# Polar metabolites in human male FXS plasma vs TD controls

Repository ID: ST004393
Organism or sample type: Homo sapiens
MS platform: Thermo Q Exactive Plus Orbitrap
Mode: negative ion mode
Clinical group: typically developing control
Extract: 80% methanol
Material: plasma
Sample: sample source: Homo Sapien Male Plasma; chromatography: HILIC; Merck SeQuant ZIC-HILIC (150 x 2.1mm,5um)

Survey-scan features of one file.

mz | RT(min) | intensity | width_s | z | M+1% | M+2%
128.034 | 6.99 | 1.1e6 | 13 | - | - | -
109.039 | 7.01 | 2.0e6 | 11 | - | - | -
132.029 | 7.01 | 1.3e6 | 13 | - | - | -
101.023 | 7.08 | 1.1e6 | 34 | 1 | 6 | -
135.029 | 7.11 | 1.7e7 | 13 | 1 | 4 | -
133.013 | 7.11 | 1.6e6 | 7 | - | - | -
95.979 | 7.11 | 1.3e6 | 17 | - | - | -
132.056 | 7.13 | 1.7e6 | 4 | - | - | -
167.020 | 7.18 | 7.5e7 | 26 | 1 | 5 | -
335.050 | 7.18 | 1.8e7 | 13 | 1 | 10 | 1
80.915 | 7.18 | 3.3e6 | 6 | - | - | -
109.039 | 7.18 | 1.2e6 | 6 | 1 | 7 | -
94.979 | 7.20 | 2.3e7 | 9 | - | - | -
78.917 | 7.20 | 4.3e6 | 6 | - | - | -
83.024 | 7.20 | 1.1e6 | 31 | - | - | -
76.969 | 7.23 | 5.9e6 | 7 | - | - | -
132.056 | 7.23 | 1.6e6 | 10 | - | - | -
168.017 | 7.23 | 1.1e6 | 26 | - | - | -
357.031 | 7.23 | 9.5e5 | 13 | 1 | 10 | 1
102.055 | 7.27 | 8.7e5 | 10 | - | - | -
94.979 | 7.30 | 2.2e7 | 4 | - | - | -
252.884 | 7.30 | 1.6e6 | 14 | - | - | -
254.882 | 7.30 | 1.7e6 | 14 | - | - | -
78.917 | 7.32 | 6.8e6 | 6 | - | - | -
168.835 | 7.32 | 3.3e6 | 7 | - | - | -
214.783 | 7.32 | 1.9e6 | 10 | 1 | 4 | 91
212.785 | 7.32 | 9.4e5 | 10 | - | - | -
80.915 | 7.35 | 7.9e6 | 9 | - | - | -
76.969 | 7.35 | 5.1e6 | 7 | - | - | -
191.055 | 7.37 | 1.5e7 | 10 | 1 | 8 | 1
149.044 | 7.37 | 1.7e6 | 10 | 1 | 7 | -
197.807 | 7.37 | 1.4e6 | 24 | - | - | -
246.947 | 7.37 | 1.2e6 | 10 | - | - | -
248.945 | 7.37 | 1.1e6 | 11 | 1 | 5 | 5
92.927 | 7.39 | 9.3e5 | 6 | - | - | -
134.046 | 7.42 | 5.5e6 | 19 | - | - | -
107.035 | 7.42 | 2.9e6 | 6 | - | - | -
132.056 | 7.42 | 1.9e6 | 7 | - | - | -
160.841 | 7.42 | 1.0e6 | 23 | - | - | -
133.013 | 7.44 | 2.3e6 | 13 | 1 | 7 | -
162.838 | 7.44 | 9.2e5 | 23 | - | - | -
208.934 | 7.46 | 1.3e7 | 13 | - | - | -
168.835 | 7.46 | 7.6e6 | 9 | - | - | -
210.931 | 7.46 | 5.2e6 | 13 | - | - | -
128.891 | 7.46 | 2.4e6 | 11 | 1 | 12 | -
179.055 | 7.49 | 1.5e7 | 14 | 1 | 7 | -
130.888 | 7.49 | 2.8e6 | 10 | 1 | 10 | 36
312.908 | 7.49 | 1.4e6 | 10 | 1 | 30 | 42
330.919 | 7.49 | 1.4e6 | 10 | 1 | 22 | 47
94.924 | 7.49 | 1.3e6 | 6 | - | - | -
276.932 | 7.49 | 8.7e5 | 10 | - | - | -
232.924 | 7.51 | 5.4e6 | 10 | - | - | -
92.927 | 7.51 | 2.0e6 | 7 | - | - | -
96.968 | 7.51 | 1.9e6 | 13 | - | - | -
258.921 | 7.51 | 1.3e6 | 10 | - | - | -
406.902 | 7.51 | 1.2e6 | 9 | 1 | 22 | 15
192.087 | 7.51 | 9.2e5 | 16 | 1 | 8 | -
286.912 | 7.52 | 4.3e6 | 10 | - | - | -
288.909 | 7.52 | 1.8e6 | 10 | - | - | -
172.957 | 7.54 | 2.2e6 | 13 | - | - | -
215.067 | 7.54 | 1.6e6 | 7 | 1 | 7 | -
233.078 | 7.54 | 1.4e6 | 7 | 1 | 10 | -
165.040 | 7.54 | 1.2e6 | 16 | - | - | -
171.833 | 7.54 | 1.0e6 | 11 | - | - | -
285.046 | 7.54 | 1.8e6 | 10 | - | - | -
217.048 | 7.56 | 1.2e7 | 13 | 1 | 7 | 32
128.034 | 7.56 | 2.8e6 | 17 | - | - | -
117.018 | 7.56 | 2.8e6 | 19 | 1 | 5 | -
181.071 | 7.56 | 2.4e6 | 14 | 1 | 7 | -
209.934 | 7.56 | 1.3e6 | 13 | - | - | -
75.007 | 7.56 | 9.3e5 | 19 | - | - | -
170.832 | 7.61 | 2.9e7 | 13 | - | - | -
168.835 | 7.61 | 1.8e7 | 13 | - | - | -
203.067 | 7.61 | 1.3e6 | 7 | - | - | -
172.830 | 7.63 | 2.2e7 | 11 | 1 | 7 | 33
94.979 | 7.63 | 1.9e7 | 21 | - | - | -
176.825 | 7.63 | 2.1e6 | 13 | - | - | -
195.810 | 7.63 | 1.1e6 | 24 | - | - | -
132.056 | 7.68 | 3.0e6 | 4 | 1 | 7 | -
118.040 | 7.68 | 1.5e6 | 4 | - | - | -
157.051 | 7.68 | 1.4e6 | 11 | - | - | -
130.040 | 7.68 | 1.3e6 | 10 | - | - | -
109.039 | 7.68 | 1.3e6 | 21 | - | - | -
171.067 | 7.68 | 1.2e6 | 11 | - | - | -
91.029 | 7.68 | 1.1e6 | 6 | - | - | -
148.051 | 7.68 | 1.1e6 | 26 | - | - | -
120.056 | 7.68 | 1.1e6 | 11 | - | - | -
71.012 | 7.68 | 1.1e6 | 7 | - | - | -
133.051 | 7.68 | 1.0e6 | 6 | - | - | -
105.045 | 7.68 | 9.3e5 | 11 | - | - | -
76.969 | 7.70 | 5.6e6 | 21 | - | - | -
107.035 | 7.70 | 5.2e6 | 23 | - | - | -
90.008 | 7.70 | 9.2e5 | 11 | - | - | -
215.032 | 7.73 | 4.3e7 | 20 | 1 | 7 | 35
113.023 | 7.73 | 2.8e6 | 7 | - | - | -
293.010 | 7.73 | 1.3e6 | 10 | 1 | 5 | 37
132.056 | 7.75 | 1.7e6 | 11 | - | - | -
145.051 | 7.77 | 1.8e6 | 23 | - | - | -
96.976 | 7.77 | 8.6e5 | 7 | - | - | -
74.023 | 7.80 | 1.0e6 | 10 | - | - | -
134.046 | 7.82 | 5.9e6 | 14 | - | - | -
298.114 | 7.83 | 2.8e6 | 11 | 1 | 13 | -
118.050 | 7.84 | 1.2e7 | 13 | 1 | 5 | -
76.969 | 7.87 | 6.7e6 | 7 | - | - | -
154.061 | 7.89 | 4.4e7 | 16 | 1 | 7 | 1
94.979 | 7.89 | 2.5e7 | 7 | - | - | -
113.023 | 7.89 | 4.5e6 | 10 | - | - | -
165.040 | 7.89 | 3.5e6 | 13 | 1 | 6 | -
160.081 | 7.89 | 1.7e6 | 16 | - | - | -
93.045 | 7.89 | 9.8e5 | 16 | - | - | -
75.007 | 7.89 | 8.8e5 | 6 | - | - | -
88.039 | 7.92 | 6.1e6 | 6 | - | - | -
132.056 | 7.94 | 1.6e6 | 6 | - | - | -
91.029 | 7.94 | 9.4e5 | 17 | - | - | -
130.050 | 7.96 | 2.1e6 | 13 | 1 | 7 | -
154.946 | 7.96 | 1.2e6 | 20 | - | - | -
172.957 | 7.99 | 2.8e6 | 24 | - | - | -
133.013 | 7.99 | 1.4e6 | 14 | - | - | -
87.007 | 7.99 | 1.0e6 | 9 | - | - | -
310.115 | 7.99 | 9.6e5 | 10 | 1 | 11 | 2
94.979 | 8.01 | 2.9e7 | 14 | - | - | -
179.055 | 8.01 | 5.0e6 | 18 | 1 | 6 | 2
131.034 | 8.01 | 1.9e6 | 50 | - | - | -
237.124 | 8.01 | 9.8e5 | 37 | - | - | -
75.007 | 8.01 | 8.7e5 | 21 | - | - | -
76.969 | 8.03 | 7.4e6 | 16 | - | - | -
89.023 | 8.03 | 5.2e6 | 43 | 1 | 4 | -
85.028 | 8.03 | 2.2e6 | 28 | - | - | -
192.087 | 8.03 | 2.0e6 | 24 | - | - | -
143.034 | 8.03 | 1.8e6 | 28 | 1 | 10 | -
119.034 | 8.03 | 1.0e6 | 27 | - | - | -
367.105 | 8.04 | 1.8e7 | 13 | 1 | 13 | 3
366.109 | 8.04 | 4.5e6 | 12 | - | - | -
113.023 | 8.06 | 6.8e6 | 14 | - | - | -
101.023 | 8.06 | 3.9e6 | 33 | - | - | -
71.012 | 8.06 | 3.8e6 | 24 | - | - | -
307.115 | 8.06 | 1.6e6 | 10 | 1 | 14 | -
361.008 | 8.06 | 1.3e6 | 16 | 1 | 15 | -
87.007 | 8.06 | 1.3e6 | 11 | - | - | -
547.169 | 8.06 | 1.1e6 | 11 | - | - | -
83.024 | 8.06 | 1.0e6 | 31 | - | - | -
161.045 | 8.11 | 7.4e6 | 40 | 1 | 8 | -
195.050 | 8.13 | 8.8e6 | 17 | 1 | 7 | -
96.976 | 8.13 | 1.0e6 | 14 | - | - | -
313.113 | 8.13 | 9.6e5 | 13 | 1 | 12 | -
325.125 | 8.13 | 4.3e6 | 12 | 1 | 12 | 3
145.061 | 8.18 | 8.3e7 | 14 | 1 | 5 | 1
127.050 | 8.18 | 7.6e6 | 14 | 1 | 5 | -
95.979 | 8.18 | 1.5e6 | 43 | - | - | -
124.006 | 8.20 | 7.7e7 | 16 | 1 | 2 | 5
76.969 | 8.20 | 8.1e6 | 20 | - | - | -
128.034 | 8.20 | 7.7e6 | 17 | 1 | 7 | -
79.956 | 8.20 | 2.2e6 | 16 | - | - | -
165.018 | 8.20 | 1.2e6 | 14 | - | - | -
271.004 | 8.20 | 1.1e6 | 10 | 1 | 5 | 10
133.013 | 8.22 | 1.8e6 | 11 | - | - | -
107.035 | 8.25 | 4.5e6 | 7 | - | - | -
82.028 | 8.25 | 1.0e6 | 16 | - | - | -
91.029 | 8.25 | 9.1e5 | 7 | - | - | -
94.979 | 8.27 | 3.2e7 | 48 | - | - | -
125.023 | 8.27 | 2.3e6 | 50 | 1 | 7 | -
319.027 | 8.27 | 1.3e6 | 17 | - | - | -
131.045 | 8.29 | 3.3e6 | 9 | 1 | 5 | -
375.950 | 8.29 | 8.5e5 | 11 | 1 | 19 | 15
466.124 | 8.30 | 3.2e6 | 7 | 1 | 16 | 3
215.067 | 8.32 | 3.9e7 | 7 | 1 | 9 | 1
96.976 | 8.32 | 8.9e5 | 17 | - | - | -
132.029 | 8.34 | 1.3e6 | 7 | - | - | -
315.042 | 8.35 | 2.5e6 | 6 | 1 | 11 | 2
311.169 | 8.35 | 1.1e6 | 7 | 1 | 18 | 4
325.184 | 8.35 | 1.1e6 | 7 | 1 | 19 | -
341.109 | 8.35 | 9.0e5 | 12 | 1 | 15 | 4
164.011 | 8.41 | 2.7e7 | 4 | - | - | -
89.023 | 8.41 | 2.1e6 | 16 | - | - | -
90.970 | 8.44 | 1.8e6 | 6 | - | - | -
106.040 | 8.48 | 9.7e6 | 10 | 1 | 6 | -
107.035 | 8.48 | 6.4e6 | 8 | - | - | -
134.046 | 8.48 | 5.3e6 | 8 | - | - | -
145.051 | 8.48 | 2.3e6 | 10 | - | - | -
131.035 | 8.48 | 1.7e6 | 6 | - | - | -
83.024 | 8.48 | 1.6e6 | 8 | - | - | -
118.040 | 8.48 | 1.3e6 | 7 | - | - | -
121.051 | 8.48 | 1.3e6 | 8 | - | - | -
157.051 | 8.48 | 1.3e6 | 8 | - | - | -
91.029 | 8.48 | 1.2e6 | 7 | - | - | -
329.047 | 8.48 | 1.2e6 | 14 | - | - | -
148.051 | 8.48 | 1.1e6 | 8 | - | - | -
122.035 | 8.48 | 1.0e6 | 8 | - | - | -
120.056 | 8.48 | 9.7e5 | 8 | - | - | -
171.067 | 8.48 | 9.5e5 | 8 | - | - | -
134.035 | 8.48 | 9.4e5 | 8 | - | - | -
293.088 | 8.49 | 4.1e6 | 17 | - | - | -
329.051 | 8.49 | 1.6e6 | 14 | - | - | -
76.969 | 8.51 | 6.0e6 | 14 | - | - | -
291.070 | 8.51 | 1.9e6 | 17 | - | - | -
315.050 | 8.51 | 1.7e6 | 13 | - | - | -
329.014 | 8.51 | 1.6e6 | 13 | - | - | -
384.988 | 8.51 | 9.1e5 | 13 | 1 | 17 | -
164.011 | 8.53 | 1.3e8 | 13 | 2 | 11 | -
494.050 | 8.53 | 7.1e6 | 10 | 2 | 45 | -
